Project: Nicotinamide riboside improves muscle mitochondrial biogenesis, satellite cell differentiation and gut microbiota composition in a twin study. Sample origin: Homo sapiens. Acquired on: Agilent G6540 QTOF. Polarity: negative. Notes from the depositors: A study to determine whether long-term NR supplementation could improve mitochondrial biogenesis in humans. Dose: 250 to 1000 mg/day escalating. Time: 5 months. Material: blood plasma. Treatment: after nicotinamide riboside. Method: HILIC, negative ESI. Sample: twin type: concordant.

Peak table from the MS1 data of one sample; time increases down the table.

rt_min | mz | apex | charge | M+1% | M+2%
4.44 | 651.000 | 8.4e2 | - | - | -
4.44 | 783.000 | 8.3e2 | - | - | -
4.44 | 737.004 | 7.9e2 | - | - | -
4.44 | 723.003 | 7.9e2 | - | - | -
4.45 | 503.001 | 1.1e3 | - | - | -
4.45 | 402.995 | 1.0e3 | - | - | -
4.45 | 582.999 | 1.0e3 | - | - | -
4.45 | 436.999 | 9.8e2 | - | - | -
4.45 | 418.996 | 9.2e2 | - | - | -
4.45 | 592.997 | 9.1e2 | - | - | -
4.45 | 488.999 | 9.0e2 | - | - | -
4.45 | 373.003 | 8.6e2 | - | - | -
4.45 | 600.998 | 8.5e2 | - | - | -
4.45 | 577.006 | 8.0e2 | - | - | -
4.46 | 376.990 | 1.1e3 | - | - | -
4.46 | 467.001 | 1.1e3 | - | - | -
4.46 | 472.996 | 1.1e3 | - | - | -
4.46 | 464.999 | 9.5e2 | - | - | -
4.46 | 502.993 | 9.4e2 | - | - | -
4.46 | 434.995 | 9.3e2 | - | - | -
4.46 | 486.994 | 8.9e2 | - | - | -
4.46 | 711.000 | 8.8e2 | - | - | -
4.46 | 673.005 | 8.6e2 | - | - | -
4.46 | 653.001 | 8.5e2 | - | - | -
4.46 | 779.002 | 8.5e2 | - | - | -
4.46 | 861.007 | 8.4e2 | - | - | -
4.46 | 462.994 | 8.3e2 | - | - | -
4.46 | 794.997 | 7.9e2 | - | - | -
4.47 | 350.991 | 1.1e3 | - | - | -
4.47 | 536.999 | 1.0e3 | - | - | -
4.47 | 505.002 | 9.8e2 | - | - | -
4.47 | 454.998 | 8.6e2 | - | - | -
4.47 | 348.994 | 8.3e2 | - | - | -
4.48 | 469.000 | 1.3e3 | - | - | -
4.48 | 342.987 | 1.1e3 | - | - | -
4.48 | 286.985 | 9.6e2 | - | - | -
4.48 | 525.000 | 9.5e2 | - | - | -
4.48 | 578.996 | 9.4e2 | - | - | -
4.48 | 394.990 | 9.1e2 | - | - | -
4.48 | 405.000 | 8.8e2 | - | - | -
4.48 | 274.993 | 8.7e2 | - | - | -
4.48 | 827.000 | 8.5e2 | - | - | -
4.48 | 709.008 | 8.3e2 | - | - | -
4.49 | 374.991 | 1.0e3 | - | - | -
4.49 | 306.997 | 9.6e2 | - | - | -
4.49 | 596.994 | 9.1e2 | - | - | -
4.49 | 625.004 | 8.8e2 | - | - | -
4.49 | 512.995 | 8.5e2 | - | - | -
4.49 | 312.989 | 8.5e2 | - | - | -
4.49 | 118.993 | 8.0e2 | - | - | -
4.49 | 591.004 | 7.9e2 | - | - | -
4.50 | 302.990 | 1.2e3 | - | - | -
4.50 | 364.991 | 1.1e3 | - | - | -
4.50 | 482.996 | 9.8e2 | - | - | -
4.50 | 643.000 | 9.4e2 | - | - | -
4.50 | 699.004 | 9.0e2 | - | - | -
4.50 | 456.990 | 8.9e2 | - | - | -
4.50 | 694.996 | 8.9e2 | - | - | -
4.50 | 406.994 | 8.0e2 | - | - | -
4.51 | 470.995 | 1.2e3 | - | - | -
4.51 | 340.999 | 1.1e3 | - | - | -
4.51 | 610.993 | 1.0e3 | - | - | -
4.51 | 416.998 | 9.2e2 | - | - | -
4.51 | 338.993 | 8.6e2 | - | - | -
4.51 | 360.992 | 8.5e2 | - | - | -
4.51 | 685.000 | 8.2e2 | - | - | -
4.52 | 356.997 | 1.2e3 | - | - | -
4.52 | 372.995 | 1.1e3 | - | - | -
4.52 | 656.999 | 1.0e3 | - | - | -
4.52 | 308.995 | 1.0e3 | - | - | -
4.52 | 318.985 | 9.6e2 | - | - | -
4.52 | 677.006 | 9.1e2 | - | - | -
4.52 | 508.991 | 8.8e2 | - | - | -
4.52 | 396.996 | 8.1e2 | - | - | -
4.53 | 334.994 | 1.2e3 | - | - | -
4.53 | 452.995 | 9.2e2 | - | - | -
4.53 | 436.993 | 8.0e2 | - | - | -
4.54 | 390.999 | 1.1e3 | - | - | -
4.54 | 388.995 | 1.1e3 | - | - | -
4.54 | 572.990 | 9.2e2 | - | - | -
4.54 | 394.982 | 8.9e2 | - | - | -
4.54 | 484.997 | 8.7e2 | - | - | -
4.55 | 555.005 | 8.4e2 | - | - | -
4.57 | 1098.800 | 8.6e2 | - | - | -
4.62 | 1132.791 | 1.1e3 | - | - | -
4.66 | 1336.758 | 1.1e3 | - | - | -
4.66 | 1302.766 | 9.5e2 | - | - | -
4.67 | 1404.748 | 1.3e3 | - | - | -
4.67 | 962.828 | 1.1e3 | 2 | 64 | -
4.67 | 1472.732 | 8.5e2 | - | - | -
4.67 | 1166.791 | 8.2e2 | - | - | -
4.68 | 1268.771 | 1.1e3 | - | - | -
4.68 | 1098.804 | 1.1e3 | - | - | -
4.68 | 894.840 | 1.1e3 | - | - | -
4.68 | 758.866 | 8.6e2 | - | - | -
4.72 | 346.991 | 8.3e2 | - | - | -
4.74 | 350.991 | 9.7e2 | - | - | -
4.74 | 268.986 | 9.3e2 | - | - | -
4.74 | 432.993 | 8.0e2 | - | - | -
4.75 | 324.994 | 1.0e3 | - | - | -
4.75 | 474.992 | 8.0e2 | - | - | -
4.76 | 370.997 | 9.7e2 | - | - | -
4.76 | 432.999 | 8.2e2 | - | - | -
4.78 | 368.994 | 8.9e2 | - | - | -
4.78 | 420.996 | 8.8e2 | - | - | -
4.78 | 316.989 | 8.6e2 | - | - | -
4.78 | 510.883 | 8.2e2 | - | - | -
4.78 | 422.995 | 8.1e2 | - | - | -
4.78 | 646.857 | 8.0e2 | - | - | -
4.79 | 570.996 | 9.3e2 | - | - | -
4.79 | 466.999 | 9.1e2 | - | - | -
4.79 | 384.993 | 8.9e2 | - | - | -
4.79 | 456.995 | 8.8e2 | - | - | -
4.79 | 562.994 | 8.7e2 | - | - | -
4.79 | 482.997 | 8.1e2 | - | - | -
4.79 | 547.000 | 8.0e2 | - | - | -
4.80 | 356.995 | 1.1e3 | - | - | -
4.80 | 326.991 | 1.0e3 | - | - | -
4.81 | 374.990 | 1.1e3 | - | - | -
4.82 | 568.999 | 9.8e2 | - | - | -
4.82 | 584.996 | 9.0e2 | - | - | -
4.82 | 565.003 | 8.5e2 | - | - | -
4.82 | 505.000 | 8.3e2 | - | - | -
4.83 | 490.995 | 9.1e2 | - | - | -
4.84 | 276.992 | 1.1e3 | - | - | -
4.84 | 440.996 | 1.1e3 | - | - | -
4.84 | 259.000 | 8.1e2 | - | - | -
4.85 | 322.996 | 8.9e2 | - | - | -
4.85 | 396.996 | 8.8e2 | - | - | -
4.85 | 532.996 | 8.2e2 | - | - | -
4.86 | 428.994 | 9.0e2 | - | - | -
4.87 | 388.999 | 9.2e2 | - | - | -
4.87 | 465.001 | 8.4e2 | - | - | -
4.87 | 450.994 | 8.1e2 | - | - | -
4.87 | 472.997 | 8.1e2 | - | - | -
4.88 | 490.999 | 9.5e2 | - | - | -
4.88 | 262.994 | 8.5e2 | - | - | -
4.89 | 420.996 | 9.8e2 | - | - | -
4.89 | 394.983 | 8.9e2 | - | - | -
4.89 | 364.992 | 8.2e2 | - | - | -
4.90 | 334.986 | 8.8e2 | - | - | -
4.91 | 781.007 | 8.7e2 | - | - | -
4.91 | 483.008 | 8.6e2 | - | - | -
4.91 | 620.997 | 8.4e2 | - | - | -
4.92 | 739.001 | 8.0e2 | - | - | -
4.93 | 302.995 | 1.2e3 | - | - | -
4.93 | 579.006 | 8.3e2 | - | - | -
4.94 | 514.996 | 1.3e3 | - | - | -
4.94 | 400.991 | 1.2e3 | 1 | 27 | -
4.94 | 332.998 | 1.1e3 | - | - | -
4.94 | 358.999 | 1.1e3 | - | - | -
4.94 | 615.002 | 9.0e2 | - | - | -
4.94 | 406.994 | 8.5e2 | - | - | -
4.94 | 587.007 | 8.2e2 | - | - | -
4.95 | 637.004 | 1.2e3 | - | - | -
4.95 | 416.997 | 1.0e3 | - | - | -
4.95 | 604.998 | 8.6e2 | - | - | -
4.95 | 548.996 | 8.4e2 | - | - | -
4.95 | 447.004 | 8.2e2 | - | - | -
4.95 | 520.992 | 7.9e2 | - | - | -
4.96 | 268.989 | 1.2e3 | - | - | -
4.97 | 450.993 | 8.6e2 | - | - | -
4.97 | 256.989 | 8.5e2 | - | - | -
4.97 | 540.991 | 8.5e2 | - | - | -
4.97 | 506.997 | 8.1e2 | - | - | -
4.98 | 627.005 | 1.0e3 | - | - | -
4.98 | 464.996 | 9.5e2 | - | - | -
4.98 | 533.001 | 9.5e2 | - | - | -
4.99 | 226.996 | 1.2e3 | - | - | -
4.99 | 270.046 | 9.5e2 | - | - | -
4.99 | 352.990 | 9.5e2 | - | - | -
4.99 | 622.996 | 9.0e2 | - | - | -
4.99 | 450.999 | 8.2e2 | - | - | -
4.99 | 549.006 | 8.2e2 | - | - | -
5.00 | 524.997 | 1.2e3 | - | - | -
5.00 | 206.104 | 9.9e2 | - | - | -
5.00 | 432.995 | 9.6e2 | - | - | -
5.00 | 339.000 | 8.8e2 | - | - | -
5.01 | 292.987 | 9.0e2 | - | - | -
5.01 | 350.995 | 9.0e2 | - | - | -
5.01 | 476.991 | 8.5e2 | - | - | -
5.01 | 362.989 | 8.5e2 | - | - | -
5.01 | 635.000 | 8.0e2 | - | - | -
5.02 | 250.994 | 1.3e3 | - | - | -
5.02 | 382.997 | 1.0e3 | - | - | -
5.02 | 478.999 | 9.9e2 | - | - | -
5.02 | 180.988 | 9.6e2 | - | - | -
5.02 | 430.997 | 9.4e2 | - | - | -
5.02 | 448.996 | 9.3e2 | - | - | -
5.02 | 683.005 | 8.8e2 | - | - | -
5.02 | 444.980 | 8.8e2 | - | - | -
5.02 | 672.994 | 8.5e2 | - | - | -
5.02 | 655.001 | 8.2e2 | - | - | -
5.03 | 368.994 | 1.2e3 | - | - | -
5.03 | 318.987 | 1.1e3 | - | - | -
5.03 | 472.998 | 1.1e3 | - | - | -
5.03 | 374.990 | 1.1e3 | - | - | -
5.03 | 661.000 | 1.0e3 | - | - | -
5.03 | 585.002 | 1.0e3 | - | - | -
5.03 | 444.990 | 9.4e2 | - | - | -
